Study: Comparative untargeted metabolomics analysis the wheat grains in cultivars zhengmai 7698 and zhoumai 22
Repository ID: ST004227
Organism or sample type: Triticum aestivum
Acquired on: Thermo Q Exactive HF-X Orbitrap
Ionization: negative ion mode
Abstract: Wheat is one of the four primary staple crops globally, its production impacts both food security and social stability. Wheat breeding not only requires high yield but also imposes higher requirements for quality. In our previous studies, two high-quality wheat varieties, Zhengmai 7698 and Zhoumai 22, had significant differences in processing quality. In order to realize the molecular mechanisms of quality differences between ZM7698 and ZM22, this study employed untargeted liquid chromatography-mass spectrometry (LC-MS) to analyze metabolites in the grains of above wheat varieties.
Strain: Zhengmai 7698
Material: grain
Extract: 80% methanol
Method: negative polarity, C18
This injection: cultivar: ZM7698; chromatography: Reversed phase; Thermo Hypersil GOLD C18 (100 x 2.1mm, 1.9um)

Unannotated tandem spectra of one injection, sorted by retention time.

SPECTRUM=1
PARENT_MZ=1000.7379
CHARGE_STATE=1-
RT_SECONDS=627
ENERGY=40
> [78.958]=14
> [96.968]=2
> [152.995]=3
> [279.233]=100
> [279.268]=3
> [300.984]=11
> [738.515]=3
> [1000.739]=72
$$$$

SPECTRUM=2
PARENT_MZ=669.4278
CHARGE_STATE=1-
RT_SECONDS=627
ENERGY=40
> [78.958]=15
> [112.985]=14
> [152.996]=15
> [255.233]=100
> [277.221]=5
> [300.979]=32
> [301.022]=9
> [323.220]=62
> [391.224]=22
> [533.463]=14
$$$$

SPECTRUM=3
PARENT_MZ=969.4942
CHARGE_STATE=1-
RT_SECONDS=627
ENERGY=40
> [300.987]=100
> [370.069]=21
> [693.356]=23
> [732.171]=22
> [830.302]=24
> [833.527]=51
> [850.288]=26
> [924.008]=27
$$$$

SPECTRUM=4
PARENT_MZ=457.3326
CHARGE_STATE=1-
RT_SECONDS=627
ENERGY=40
> [109.066]=10
> [110.975]=14
> [214.963]=100
> [300.988]=28
> [321.213]=10
> [369.321]=9
> [397.314]=15
> [413.342]=43
> [429.342]=17
> [457.339]=96
$$$$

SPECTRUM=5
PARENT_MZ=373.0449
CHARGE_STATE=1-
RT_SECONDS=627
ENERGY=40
> [79.062]=9
> [150.989]=10
> [208.977]=39
> [225.007]=64
> [300.971]=30
> [301.015]=25
> [305.253]=10
> [352.985]=8
> [357.014]=100
> [358.998]=11
$$$$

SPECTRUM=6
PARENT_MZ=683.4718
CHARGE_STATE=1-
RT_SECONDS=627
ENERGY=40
> [50.932]=17
> [184.973]=20
> [255.232]=22
> [300.971]=100
> [301.014]=65
$$$$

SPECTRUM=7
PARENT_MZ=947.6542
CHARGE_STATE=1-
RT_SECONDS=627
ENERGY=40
> [70.998]=39
> [136.825]=42
> [194.851]=42
> [211.958]=39
> [219.083]=37
> [244.204]=41
> [255.235]=92
> [300.967]=100
> [301.019]=70
> [572.981]=47
$$$$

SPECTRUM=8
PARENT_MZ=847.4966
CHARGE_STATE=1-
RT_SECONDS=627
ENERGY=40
> [78.959]=35
> [97.018]=31
> [110.047]=28
> [300.971]=100
> [301.012]=76
> [385.860]=44
$$$$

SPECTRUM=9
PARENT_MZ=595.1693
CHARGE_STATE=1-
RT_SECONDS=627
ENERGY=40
> [112.985]=100
> [152.996]=3
> [180.973]=15
> [248.961]=16
> [255.233]=43
> [300.965]=2
> [301.007]=6
> [323.220]=42
> [391.220]=13
> [459.204]=14
$$$$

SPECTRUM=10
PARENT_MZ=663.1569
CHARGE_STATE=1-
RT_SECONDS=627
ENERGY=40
> [112.984]=100
> [180.974]=33
> [215.951]=77
> [215.977]=58
> [248.963]=33
> [255.236]=43
> [301.004]=39
> [323.225]=40
> [457.269]=19
> [459.206]=44
$$$$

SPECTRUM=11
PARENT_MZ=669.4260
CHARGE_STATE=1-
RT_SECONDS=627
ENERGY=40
> [78.959]=15
> [112.986]=11
> [152.997]=20
> [214.214]=100
> [255.233]=83
> [268.160]=7
> [300.985]=24
> [323.219]=41
> [391.231]=23
> [533.459]=9
$$$$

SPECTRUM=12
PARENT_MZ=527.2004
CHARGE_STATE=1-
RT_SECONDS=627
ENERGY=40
> [112.985]=100
> [152.997]=3
> [180.973]=12
> [248.961]=5
> [255.233]=58
> [300.994]=10
> [323.221]=58
> [391.216]=14
> [459.210]=11
$$$$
